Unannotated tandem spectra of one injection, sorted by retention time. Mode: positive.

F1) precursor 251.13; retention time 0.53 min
STRONG: 233.063
MEDIUM: 191.106, 204.991, 223.137
WEAK: 148.980, 163.202, 165.005, 177.128, 179.019, 192.149, 206.213, 207.001, 208.894, 209.915, 215.194, 221.139, 231.985, 234.117

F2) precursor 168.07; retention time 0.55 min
STRONG: 125.951
MEDIUM: 149.968
WEAK: 97.892, 107.852, 108.958, 112.010, 122.004, 124.010, 127.036, 137.974, 139.937, 151.005

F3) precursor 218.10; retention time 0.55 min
STRONG: 167.962, 185.989, 199.952
MEDIUM: 126.078, 176.861, 190.060
WEAK: 135.852, 138.049, 147.027, 148.040, 159.121, 172.108, 173.051, 174.080, 174.956, 176.092, 182.162, 200.888

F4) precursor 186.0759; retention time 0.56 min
STRONG: 168.049
MEDIUM: 125.976, 144.024
WEAK: 59.942, 98.059, 124.028, 126.897, 138.009, 140.043, 141.954, 149.983, 154.045, 156.045, 158.133, 168.969

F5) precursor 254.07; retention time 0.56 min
STRONG: 236.016
MEDIUM: 162.167, 180.063, 194.069, 208.070, 211.046, 212.059, 221.962, 225.255, 235.040, 236.988
WEAK: 88.040, 148.100, 195.179, 197.005, 207.101, 212.894, 226.062

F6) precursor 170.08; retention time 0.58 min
STRONG: 127.952, 151.964
MEDIUM: 109.900
WEAK: 82.031, 97.871, 99.982, 110.922, 111.977, 114.007, 124.077, 124.897, 125.875, 128.969, 137.961, 139.932, 141.928, 152.998

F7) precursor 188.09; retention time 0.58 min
STRONG: 169.961
MEDIUM: 125.978, 141.885, 171.117
WEAK: 84.016, 97.986, 109.983, 111.000, 114.073, 126.950, 128.018, 143.065, 143.941, 146.042, 146.985, 156.064, 158.020, 159.996

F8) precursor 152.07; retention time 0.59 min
STRONG: 109.999
MEDIUM: 82.875, 110.902, 123.953, 133.924, 135.055
WEAK: 81.913, 96.041, 106.078, 108.980, 119.887, 125.017, 131.063

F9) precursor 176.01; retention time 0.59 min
STRONG: 148.144, 157.968
MEDIUM: 117.925, 130.069, 134.023, 134.973, 147.085, 158.932
WEAK: 79.978, 88.975, 104.903, 108.114, 108.877, 130.989, 143.978, 145.902, 157.133, 160.084

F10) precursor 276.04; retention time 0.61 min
STRONG: 258.090
MEDIUM: 230.071, 232.228, 234.090, 235.021, 257.150
WEAK: 149.856, 176.190, 202.226, 203.039, 215.116, 216.114, 217.118, 231.165, 233.134, 244.261, 248.231, 258.886

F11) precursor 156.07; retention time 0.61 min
STRONG: 113.882, 138.008
MEDIUM: 109.951, 127.970
WEAK: 59.966, 95.918, 96.965, 110.945, 112.025, 113.010, 114.940, 123.987, 129.050, 138.939

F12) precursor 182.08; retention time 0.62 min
STRONG: 139.913, 163.986
MEDIUM: 136.057, 150.032, 153.990
WEAK: 96.113, 109.055, 110.029, 111.895, 121.972, 122.978, 125.989, 137.065, 138.068, 138.970, 141.006, 155.014, 165.024

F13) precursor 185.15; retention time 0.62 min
STRONG: 167.048
MEDIUM: 149.055
WEAK: 71.072, 94.966, 97.020, 111.080, 121.148, 122.937, 124.925, 125.877, 138.990, 140.980, 142.030, 143.007, 144.004, 152.963, 157.099, 167.983

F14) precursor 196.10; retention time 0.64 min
STRONG: 153.989, 154.905, 178.004
MEDIUM: 136.124, 149.975, 163.968, 168.014, 178.834
WEAK: 121.924, 127.997, 136.982, 137.991, 139.989, 150.992, 151.899, 153.133, 160.900, 181.061

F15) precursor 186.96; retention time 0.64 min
STRONG: 145.837, 168.002, 168.965
MEDIUM: 114.888, 126.017, 126.936, 141.039, 142.963, 145.060, 154.203, 154.945, 158.986
WEAK: 96.941, 98.039, 128.101, 143.964, 163.895, 170.077

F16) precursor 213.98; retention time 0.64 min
STRONG: 172.807, 196.003
MEDIUM: 127.961, 158.050, 168.005, 171.028, 172.093, 177.042, 185.145, 195.146, 197.129
WEAK: 94.861, 125.948, 152.112, 153.964, 178.017, 181.108, 186.038

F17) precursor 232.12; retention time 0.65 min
STRONG: 199.972, 214.076
MEDIUM: 168.096, 188.043, 190.029, 204.162, 215.027
WEAK: 121.991, 125.906, 137.949, 141.945, 162.007, 169.789, 172.053, 174.039, 185.860, 187.046, 191.059

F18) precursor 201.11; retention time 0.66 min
STRONG: 183.031
MEDIUM: 128.915, 159.907
WEAK: 108.934, 110.966, 113.092, 125.970, 140.965, 145.041, 147.017, 155.063, 156.100, 156.942, 159.027, 165.217, 169.217, 173.002, 183.998

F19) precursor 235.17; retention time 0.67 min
STRONG: 217.112
MEDIUM: 179.080, 189.122, 193.042, 207.044
WEAK: 124.992, 151.135, 158.996, 161.118, 171.083, 174.975, 177.209, 190.045, 191.195, 194.019, 198.853, 203.050, 218.059

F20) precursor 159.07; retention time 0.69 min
STRONG: 141.067
MEDIUM: 102.067, 112.981, 126.969
WEAK: 69.057, 71.000, 82.908, 85.061, 98.909, 102.922, 109.031, 114.151, 115.002, 116.007, 116.942, 117.943, 122.904, 131.112

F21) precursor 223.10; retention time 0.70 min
STRONG: 205.003
MEDIUM: 163.017, 176.934, 181.203, 195.148
WEAK: 108.982, 139.087, 148.130, 148.990, 164.059, 165.102, 179.013, 182.040, 191.138, 194.251, 204.214, 206.170, 207.015

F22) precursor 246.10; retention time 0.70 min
STRONG: 228.032
MEDIUM: 184.012, 185.947, 200.018, 203.928, 205.008, 214.043, 215.162, 229.008
WEAK: 126.079, 168.121, 172.163, 182.003, 200.913, 203.076, 206.033, 217.119, 218.081

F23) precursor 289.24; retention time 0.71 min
STRONG: 271.023
MEDIUM: 229.066, 242.867, 253.163, 261.077
WEAK: 161.041, 163.168, 187.157, 203.161, 214.957, 217.094, 221.068, 233.114, 245.108, 247.308, 257.073, 262.152, 272.279

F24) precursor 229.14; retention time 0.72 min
STRONG: 211.044
MEDIUM: 128.956, 146.880
WEAK: 111.089, 150.892, 169.906, 183.062, 183.825, 185.090, 186.116, 187.026, 187.849, 193.008, 197.115, 201.079, 212.072

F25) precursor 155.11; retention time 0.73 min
STRONG: 113.853, 137.012
MEDIUM: 94.929, 108.974, 112.906, 127.024, 155.107
WEAK: 80.955, 84.965, 93.064, 97.005, 98.922, 110.858, 112.048, 119.036, 122.895, 128.048, 137.967

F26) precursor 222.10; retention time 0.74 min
STRONG: 204.077
MEDIUM: 147.966, 179.947, 194.049
WEAK: 87.959, 116.017, 129.977, 150.061, 162.083, 162.882, 164.145, 166.194, 176.119, 178.068, 180.859, 203.138, 205.080, 207.117

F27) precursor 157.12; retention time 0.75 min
STRONG: 139.018
MEDIUM: 111.065
WEAK: 80.920, 84.869, 94.932, 97.006, 98.983, 100.923, 112.985, 114.021, 114.907, 120.959, 125.069, 127.032, 128.909, 140.038

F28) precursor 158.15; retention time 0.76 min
STRONG: 101.936, 116.914, 139.974
MEDIUM: 115.919
WEAK: 72.014, 76.054, 87.016, 87.924, 96.969, 98.056, 100.013, 112.008, 112.933, 115.031, 125.977, 130.005, 131.095, 140.906

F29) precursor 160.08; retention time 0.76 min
STRONG: 142.007
MEDIUM: 113.998, 128.092, 132.042, 143.054
WEAK: 58.902, 72.042, 85.976, 87.923, 96.979, 98.051, 100.076, 100.981, 104.094, 114.879, 118.044, 126.959, 130.030

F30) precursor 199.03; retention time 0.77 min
STRONG: 180.944
MEDIUM: 82.920, 94.977, 97.033, 121.047, 157.918, 163.146
WEAK: 68.892, 80.892, 99.923, 107.065, 111.016, 125.039, 135.030, 152.922, 157.022, 171.119, 182.157

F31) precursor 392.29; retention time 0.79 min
STRONG: 148.973
MEDIUM: 278.726, 280.096, 347.250, 374.179, 374.819
WEAK: 133.116, 166.815, 167.890, 188.198, 286.034, 303.267, 306.007, 312.121, 349.924, 351.423, 357.325, 364.111

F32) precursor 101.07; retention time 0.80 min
STRONG: 59.888, 82.874
MEDIUM: 58.980, 83.966
WEAK: 61.941, 72.994, 74.047

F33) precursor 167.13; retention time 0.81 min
STRONG: 110.992, 124.956
MEDIUM: 125.834, 139.003, 148.992
WEAK: 68.958, 96.923, 106.939, 109.146, 120.952, 122.057, 123.030, 124.092, 140.026, 149.924

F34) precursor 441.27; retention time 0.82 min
STRONG: 422.834, 424.086
MEDIUM: 272.254, 310.282, 371.134, 396.428, 423.419
WEAK: 147.109, 209.000, 268.898, 339.196, 350.963, 367.369, 397.121

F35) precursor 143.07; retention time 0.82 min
STRONG: 124.948
MEDIUM: 96.981, 102.015
WEAK: 70.904, 82.907, 98.043, 98.880, 100.009, 100.929, 107.005, 110.996, 115.043, 115.981, 126.122

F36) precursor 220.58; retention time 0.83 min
STRONG: 202.058, 203.078
MEDIUM: 174.064, 175.045, 177.055, 178.071, 178.959, 192.100, 193.190
WEAK: 146.981, 160.962, 162.063, 164.094, 165.045, 176.026, 188.193, 188.973, 204.072

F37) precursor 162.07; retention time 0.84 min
STRONG: 119.923
MEDIUM: 118.993
WEAK: 74.933, 116.000, 125.969, 134.050, 136.920, 137.964, 143.966, 145.122

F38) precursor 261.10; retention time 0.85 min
STRONG: 218.968, 243.055
MEDIUM: 156.168, 201.121, 214.885, 218.143, 233.040
WEAK: 96.957, 165.143, 173.110, 187.102, 197.233, 216.093, 216.998, 219.909, 225.150, 237.763, 243.929

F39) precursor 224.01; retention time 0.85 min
STRONG: 182.985, 205.113, 206.094
MEDIUM: 128.116, 130.089, 164.093, 164.983, 177.078, 178.016, 181.122, 182.041, 194.967, 207.004
WEAK: 149.064, 150.003, 163.021, 194.166, 195.961

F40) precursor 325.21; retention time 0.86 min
STRONG: 269.134
MEDIUM: 268.078, 307.177
WEAK: 191.072, 213.028, 225.110, 235.033, 247.193, 279.156, 280.200, 283.317, 289.234, 308.020

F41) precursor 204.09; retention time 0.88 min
STRONG: 186.014
MEDIUM: 125.913, 167.917
WEAK: 137.942, 144.066, 158.002, 162.089, 162.941, 172.091, 176.034, 186.995

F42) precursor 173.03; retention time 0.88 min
STRONG: 154.944
MEDIUM: 112.944, 116.029, 126.923, 130.056, 140.897, 144.929, 149.918, 156.053
WEAK: 82.959, 85.008, 98.852, 113.869, 128.955, 130.933, 146.032, 154.143, 157.060

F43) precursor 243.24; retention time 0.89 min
STRONG: 198.172, 225.048
MEDIUM: 211.004, 215.052
WEAK: 115.028, 118.141, 125.090, 139.096, 155.062, 173.090, 197.040, 199.106, 200.009, 201.990, 206.999, 212.970, 216.072, 225.994

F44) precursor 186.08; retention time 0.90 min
STRONG: 168.007
MEDIUM: 125.909, 143.995
WEAK: 113.980, 127.044, 137.920, 139.950, 141.974, 143.078, 144.917, 150.160, 153.954, 156.023, 158.121, 169.114

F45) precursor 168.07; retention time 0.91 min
STRONG: 125.945
MEDIUM: 149.875
WEAK: 98.022, 107.931, 109.006, 111.054, 112.028, 122.028, 123.950, 125.024, 126.871, 137.980, 139.986, 151.024

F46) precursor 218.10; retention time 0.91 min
STRONG: 167.922, 199.983
MEDIUM: 125.977, 137.884, 176.035, 176.902, 185.977, 190.021
WEAK: 139.910, 148.049, 156.156, 158.171, 158.999, 172.073, 172.953, 175.023, 182.082, 201.092

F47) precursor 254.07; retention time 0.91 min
STRONG: 236.090
MEDIUM: 88.116, 102.118, 129.944, 148.033, 162.126, 198.096, 208.202, 209.189, 212.065, 217.075, 218.091, 226.188, 235.116, 237.187
WEAK: 194.220, 213.105, 225.130

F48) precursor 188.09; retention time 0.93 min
STRONG: 170.023
MEDIUM: 126.063, 141.933, 146.086, 171.045
WEAK: 60.039, 83.985, 87.978, 110.079, 110.874, 127.933, 144.019, 144.949, 147.002, 152.157, 156.032, 160.091, 173.168

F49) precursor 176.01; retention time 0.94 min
STRONG: 157.995
MEDIUM: 129.989, 133.104, 134.084, 134.917, 148.125, 149.092, 155.034, 158.949
WEAK: 89.066, 116.038, 117.994, 121.107, 138.078, 145.076, 146.943, 157.189, 160.172

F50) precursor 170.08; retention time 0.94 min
STRONG: 127.972, 152.001
MEDIUM: 111.035
WEAK: 81.985, 83.028, 109.921, 114.069, 123.989, 125.021, 125.980, 137.984, 139.971, 142.037, 143.109, 149.057, 153.201

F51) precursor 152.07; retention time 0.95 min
STRONG: 110.013
MEDIUM: 82.935, 110.975, 124.029, 133.970, 134.977
WEAK: 81.909, 89.977, 96.097, 98.028, 106.974, 109.068, 112.135, 120.054, 123.152, 125.092

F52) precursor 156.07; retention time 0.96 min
STRONG: 113.916, 138.001
MEDIUM: 109.944, 127.987
WEAK: 59.971, 84.058, 86.040, 95.933, 98.028, 100.073, 110.936, 111.893, 112.986, 115.004, 123.883, 126.004, 138.932

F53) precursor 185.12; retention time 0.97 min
STRONG: 167.015
MEDIUM: 149.009, 168.055
WEAK: 70.902, 93.077, 97.086, 111.011, 121.046, 125.060, 126.065, 139.056, 141.031, 141.967, 143.078, 143.947, 153.087, 155.103, 157.064

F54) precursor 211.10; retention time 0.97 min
STRONG: 192.977
MEDIUM: 151.081, 169.058, 175.083, 183.086
WEAK: 110.034, 125.098, 127.024, 140.171, 147.162, 149.182, 152.117, 154.985, 165.035, 167.098, 181.063, 184.107, 194.106

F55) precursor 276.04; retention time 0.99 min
STRONG: 258.040
MEDIUM: 220.009, 230.112, 234.159, 248.263, 255.160, 257.228, 259.199
WEAK: 121.051, 163.868, 202.197, 219.208, 229.100, 230.999, 232.220, 234.861, 244.157, 246.242

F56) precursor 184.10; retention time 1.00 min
STRONG: 141.972, 165.992
MEDIUM: 124.021, 138.130, 142.896, 156.010
WEAK: 86.119, 102.108, 110.011, 111.894, 124.918, 139.114, 140.062, 140.932, 148.026, 152.004, 155.009, 166.945

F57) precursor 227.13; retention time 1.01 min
STRONG: 209.108
MEDIUM: 154.874, 181.180, 191.212
WEAK: 109.044, 120.968, 134.960, 153.137, 166.946, 168.050, 169.058, 184.964, 185.803, 194.992, 196.931, 199.071, 210.063, 212.087

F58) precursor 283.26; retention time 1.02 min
STRONG: 265.064
MEDIUM: 247.295
WEAK: 94.985, 135.173, 150.193, 163.053, 211.050, 218.217, 219.054, 222.992, 226.187, 227.800, 237.123, 239.090, 241.073, 246.741, 255.096, 266.168

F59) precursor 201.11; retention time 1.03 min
STRONG: 128.913, 182.967
MEDIUM: 160.072
WEAK: 83.070, 108.939, 111.014, 113.964, 140.864, 146.917, 150.970, 154.896, 156.069, 156.994, 158.982, 165.068, 169.097, 173.049, 174.132

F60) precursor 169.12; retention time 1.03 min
STRONG: 150.938
MEDIUM: 108.968, 110.982, 123.018, 127.050, 140.953, 152.000
WEAK: 85.011, 94.956, 98.922, 106.981, 113.000, 124.113, 124.942, 126.010, 133.055, 137.001, 142.088

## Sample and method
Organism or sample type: Spheciospongia vesparium
MS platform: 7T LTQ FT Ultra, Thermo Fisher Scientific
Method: reverse phase LC, positive ESI, FT-ICR
Treatment: inhalant reef water
Material: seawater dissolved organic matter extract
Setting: near-shore hard bottom reef
Data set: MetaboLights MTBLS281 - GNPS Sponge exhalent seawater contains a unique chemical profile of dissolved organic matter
